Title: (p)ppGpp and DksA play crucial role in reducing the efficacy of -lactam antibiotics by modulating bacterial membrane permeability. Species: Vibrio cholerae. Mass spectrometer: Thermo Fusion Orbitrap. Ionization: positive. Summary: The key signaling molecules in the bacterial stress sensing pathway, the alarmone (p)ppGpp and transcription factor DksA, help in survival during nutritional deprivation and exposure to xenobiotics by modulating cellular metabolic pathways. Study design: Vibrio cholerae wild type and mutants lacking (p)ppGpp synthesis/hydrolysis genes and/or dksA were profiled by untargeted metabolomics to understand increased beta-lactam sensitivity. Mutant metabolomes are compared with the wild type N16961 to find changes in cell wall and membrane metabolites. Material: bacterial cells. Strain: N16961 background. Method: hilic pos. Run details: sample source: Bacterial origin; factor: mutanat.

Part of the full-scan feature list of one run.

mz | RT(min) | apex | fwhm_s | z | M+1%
821.7083 | 1.61 | 2.4e4 | 5 | - | -
838.6436 | 1.61 | 2.4e4 | 7 | - | -
842.6377 | 1.61 | 2.2e4 | 7 | - | -
861.5702 | 1.61 | 2.2e4 | 7 | - | -
836.6463 | 1.61 | 2.0e4 | 7 | - | -
822.6695 | 1.61 | 1.9e4 | 7 | - | -
859.5728 | 1.61 | 1.8e4 | 9 | - | -
813.7197 | 1.61 | 1.7e4 | 7 | - | -
802.7759 | 1.61 | 1.6e4 | 7 | - | -
843.5989 | 1.61 | 1.3e4 | 9 | - | -
297.0583 | 1.61 | 1.3e4 | 28 | - | -
857.5757 | 1.61 | 1.2e4 | 12 | - | -
820.6727 | 1.61 | 1.2e4 | 11 | - | -
864.5283 | 1.61 | 1.1e4 | 11 | - | -
119.0605 | 1.61 | 1.1e4 | 16 | - | -
663.4540 | 1.61 | 1.0e4 | 28 | - | -
887.4544 | 1.61 | 7.6e3 | 11 | - | -
199.1693 | 1.61 | 6.5e3 | 25 | - | -
301.0961 | 1.61 | 5.8e3 | 12 | - | -
255.2432 | 1.61 | 5.6e3 | 21 | - | -
759.2223 | 1.61 | 5.0e3 | 28 | - | -
773.8580 | 1.64 | 6.3e4 | 7 | - | -
758.9200 | 1.64 | 6.3e4 | 9 | - | -
777.8523 | 1.64 | 6.2e4 | 7 | - | -
750.9317 | 1.64 | 5.2e4 | 9 | - | -
796.7846 | 1.64 | 5.0e4 | 7 | - | -
779.8493 | 1.64 | 4.5e4 | 7 | - | -
794.7874 | 1.64 | 4.1e4 | 7 | - | -
768.5382 | 1.64 | 3.2e4 | 14 | - | -
122.0813 | 1.64 | 2.8e4 | 25 | - | -
738.9520 | 1.64 | 2.2e4 | 9 | - | -
740.9489 | 1.64 | 1.7e4 | 7 | - | -
757.8840 | 1.64 | 1.6e4 | 5 | - | -
340.1253 | 1.64 | 1.5e4 | 16 | - | -
301.1143 | 1.64 | 1.4e4 | 11 | - | -
81.0172 | 1.64 | 1.3e4 | 14 | - | -
285.0983 | 1.64 | 1.2e4 | 16 | - | -
748.9346 | 1.64 | 1.1e4 | 12 | - | -
277.2650 | 1.64 | 1.1e4 | 48 | - | -
742.9460 | 1.64 | 1.0e4 | 9 | - | -
762.9145 | 1.64 | 9.9e3 | 7 | - | -
734.9575 | 1.64 | 9.5e3 | 11 | - | -
89.0598 | 1.64 | 7.7e3 | 28 | - | -
131.1180 | 1.64 | 7.3e3 | 20 | - | -
818.3596 | 1.64 | 6.3e3 | 35 | - | -
115.0754 | 1.64 | 6.0e3 | 39 | - | -
334.3034 | 1.64 | 5.9e3 | 30 | - | -
413.2172 | 1.64 | 5.8e3 | 21 | - | -
158.0965 | 1.64 | 5.0e3 | 41 | - | -
137.0459 | 1.67 | 3.2e4 | 18 | - | -
760.9171 | 1.67 | 2.9e4 | 9 | - | -
130.1591 | 1.67 | 1.9e4 | 48 | - | -
736.9547 | 1.67 | 1.9e4 | 9 | - | -
571.9913 | 1.67 | 1.5e4 | 9 | - | -
573.9883 | 1.67 | 1.5e4 | 18 | - | -
584.4541 | 1.67 | 1.4e4 | 12 | - | -
730.9988 | 1.67 | 1.3e4 | 46 | - | -
895.0033 | 1.67 | 1.2e4 | 20 | - | -
570.9927 | 1.67 | 1.0e4 | 28 | - | -
681.4838 | 1.67 | 9.9e3 | 30 | - | -
894.0049 | 1.67 | 9.7e3 | 18 | - | -
575.9853 | 1.67 | 9.7e3 | 21 | - | -
893.0063 | 1.67 | 9.4e3 | 14 | - | -
247.2268 | 1.67 | 7.8e3 | 37 | - | -
502.2437 | 1.67 | 6.9e3 | 20 | - | -
337.3143 | 1.67 | 6.5e3 | 37 | - | -
430.2438 | 1.67 | 6.4e3 | 18 | - | -
480.2806 | 1.67 | 5.6e3 | 23 | - | -
75.0999 | 1.67 | 5.1e3 | 12 | - | -
330.3367 | 1.70 | 2.5e4 | 11 | - | -
574.9866 | 1.70 | 1.5e4 | 20 | - | -
256.2635 | 1.70 | 6.4e3 | 32 | - | -
452.3220 | 1.70 | 5.7e3 | 20 | - | -
358.3682 | 1.70 | 5.7e3 | 7 | - | -
359.9836 | 1.70 | 4.7e3 | 16 | - | -
360.9771 | 1.73 | 4.0e4 | 53 | - | -
251.1503 | 1.73 | 1.3e4 | 18 | - | -
81.0530 | 1.73 | 8.7e3 | 50 | - | -
625.9934 | 1.73 | 7.6e3 | 37 | - | -
94.0322 | 1.73 | 7.2e3 | 11 | - | -
521.9837 | 1.73 | 7.1e3 | 44 | - | -
564.3380 | 1.73 | 6.6e3 | 23 | - | -
368.2415 | 1.73 | 6.4e3 | 28 | - | -
685.2040 | 1.73 | 5.9e3 | 32 | - | -
154.0863 | 1.73 | 5.8e3 | 20 | - | -
282.2792 | 1.73 | 5.1e3 | 16 | - | -
284.2949 | 1.73 | 5.1e3 | 14 | - | -
116.0166 | 1.73 | 4.8e3 | 25 | - | -
334.7642 | 1.76 | 5.8e3 | 7 | - | -
360.2019 | 1.76 | 5.2e3 | 18 | - | -
252.1806 | 1.76 | 5.2e3 | 41 | - | -
214.1550 | 1.79 | 3.9e4 | 23 | - | -
120.0656 | 1.79 | 6.4e3 | 12 | - | -
90.0551 | 1.79 | 6.3e3 | 16 | - | -
289.2374 | 1.79 | 4.6e3 | 16 | - | -
150.0550 | 1.82 | 3.8e4 | 14 | - | -
732.9961 | 1.82 | 2.3e4 | 46 | - | -
362.9740 | 1.82 | 1.7e4 | 46 | - | -
108.9930 | 1.82 | 1.2e4 | 46 | - | -
343.2956 | 1.82 | 6.9e3 | 9 | - | -
724.0136 | 1.82 | 6.1e3 | 44 | - | -
347.5164 | 1.82 | 6.1e3 | 14 | - | -
464.9861 | 1.82 | 5.2e3 | 28 | - | -
358.9799 | 1.85 | 6.9e4 | 89 | - | -
176.0917 | 1.85 | 1.9e4 | 18 | - | -
158.0812 | 1.85 | 1.6e4 | 23 | - | -
303.9794 | 1.85 | 1.6e4 | 46 | - | -
738.9870 | 1.85 | 1.2e4 | 44 | - | -
228.1707 | 1.85 | 1.2e4 | 21 | - | -
349.5136 | 1.85 | 9.6e3 | 39 | - | -
364.2613 | 1.85 | 7.3e3 | 9 | - | -
466.9834 | 1.85 | 6.9e3 | 41 | - | -
81.0449 | 1.85 | 4.7e3 | 14 | - | -
678.9966 | 1.88 | 8.1e3 | 44 | - | -
148.0969 | 1.88 | 7.9e3 | 14 | - | -
343.0058 | 1.88 | 5.7e3 | 18 | - | -
718.0221 | 1.91 | 2.8e4 | 46 | - | -
264.1078 | 1.91 | 1.9e4 | 32 | - | -
307.9735 | 1.91 | 1.5e4 | 46 | - | -
95.0241 | 1.91 | 7.3e3 | 53 | - | -
139.1482 | 1.91 | 5.7e3 | 16 | - | -
728.0052 | 1.94 | 4.1e4 | 46 | - | -
883.5401 | 1.94 | 2.6e4 | 41 | - | -
170.0812 | 1.94 | 2.4e4 | 19 | - | -
720.0190 | 1.94 | 2.2e4 | 46 | - | -
161.0921 | 1.94 | 1.9e4 | 21 | - | -
428.0200 | 1.94 | 8.1e3 | 26 | - | -
567.5179 | 1.94 | 7.5e3 | 37 | - | -
764.5441 | 1.94 | 6.3e3 | 18 | - | -
793.5700 | 1.94 | 5.8e3 | 7 | - | -
246.0973 | 1.97 | 3.2e4 | 30 | 1 | 13
305.9764 | 1.97 | 2.3e4 | 46 | - | -
211.1190 | 1.97 | 9.1e3 | 23 | - | -
411.9831 | 1.97 | 8.7e3 | 44 | - | -
431.0157 | 1.97 | 7.0e3 | 39 | - | -
629.9875 | 1.97 | 5.6e3 | 30 | - | -
722.5331 | 1.99 | 2.8e4 | 42 | - | -
565.5206 | 1.99 | 2.8e4 | 42 | - | -
262.2377 | 1.99 | 2.6e4 | 21 | - | -
121.0397 | 1.99 | 1.3e4 | 35 | - | -
91.9665 | 1.99 | 1.2e4 | 46 | - | -
309.9707 | 1.99 | 7.3e3 | 44 | - | -
375.0167 | 1.99 | 6.3e3 | 37 | - | -
676.9992 | 1.99 | 6.1e3 | 34 | - | -
481.0235 | 1.99 | 5.4e3 | 25 | - | -
576.9842 | 1.99 | 4.6e3 | 14 | - | -
561.5266 | 2.02 | 3.4e4 | 44 | - | -
480.3085 | 2.02 | 2.6e4 | 14 | 1 | 33
356.9826 | 2.02 | 2.0e4 | 48 | - | -
139.0503 | 2.02 | 1.9e4 | 39 | - | -
163.1230 | 2.02 | 1.7e4 | 11 | - | -
743.9820 | 2.02 | 8.8e3 | 41 | - | -
429.0184 | 2.02 | 8.4e3 | 39 | - | -
680.9936 | 2.02 | 7.8e3 | 42 | - | -
236.0379 | 2.02 | 7.2e3 | 30 | - | -
485.0176 | 2.02 | 6.2e3 | 25 | - | -
351.5106 | 2.02 | 4.6e3 | 9 | - | -
723.5319 | 2.05 | 3.2e4 | 44 | - | -
616.5275 | 2.05 | 1.1e4 | 34 | - | -
413.9801 | 2.05 | 9.6e3 | 44 | - | -
584.3568 | 2.05 | 7.8e3 | 39 | - | -
559.5295 | 2.05 | 6.5e3 | 39 | - | -
192.1747 | 2.05 | 6.5e3 | 23 | - | -
403.5156 | 2.05 | 5.9e3 | 41 | - | -
454.2929 | 2.08 | 4.5e4 | 14 | 1 | 24
666.0544 | 2.08 | 1.5e4 | 35 | - | -
449.0492 | 2.08 | 1.4e4 | 26 | - | -
197.9728 | 2.08 | 9.0e3 | 44 | - | -
476.5497 | 2.08 | 6.7e3 | 25 | - | -
564.0226 | 2.08 | 5.7e3 | 28 | - | -
560.0485 | 2.08 | 5.0e3 | 28 | - | -
566.5191 | 2.11 | 1.6e4 | 37 | - | -
313.5457 | 2.11 | 1.5e4 | 19 | - | -
105.0903 | 2.11 | 9.3e3 | 23 | - | -
199.9699 | 2.11 | 9.1e3 | 44 | - | -
880.5444 | 2.11 | 8.5e3 | 37 | - | -
348.5152 | 2.11 | 8.4e3 | 42 | - | -
484.0187 | 2.11 | 7.6e3 | 39 | - | -
350.5122 | 2.11 | 6.8e3 | 41 | - | -
455.5202 | 2.11 | 6.4e3 | 32 | - | -
562.3435 | 2.11 | 6.2e3 | 19 | - | -
822.0683 | 2.11 | 6.0e3 | 18 | - | -
290.0025 | 2.11 | 5.7e3 | 42 | - | -
415.9772 | 2.11 | 5.7e3 | 41 | - | -
710.8357 | 2.11 | 4.6e3 | 18 | - | -
768.5377 | 2.14 | 5.0e4 | 9 | - | -
713.5661 | 2.14 | 2.2e4 | 28 | - | -
551.5602 | 2.14 | 2.0e4 | 26 | - | -
560.5281 | 2.14 | 2.0e4 | 42 | - | -
738.5279 | 2.14 | 1.7e4 | 9 | - | -
304.2999 | 2.14 | 1.5e4 | 16 | - | -
659.0647 | 2.14 | 1.2e4 | 25 | - | -
183.0347 | 2.14 | 9.3e3 | 26 | - | -
792.5728 | 2.14 | 8.2e3 | 32 | - | -
198.0642 | 2.14 | 7.6e3 | 26 | - | -
686.5652 | 2.14 | 7.6e3 | 28 | - | -
362.5550 | 2.14 | 7.4e3 | 25 | - | -
126.0374 | 2.14 | 4.6e3 | 21 | - | -
819.0738 | 2.17 | 3.7e4 | 32 | - | -
724.5298 | 2.17 | 3.4e4 | 41 | 1 | 60
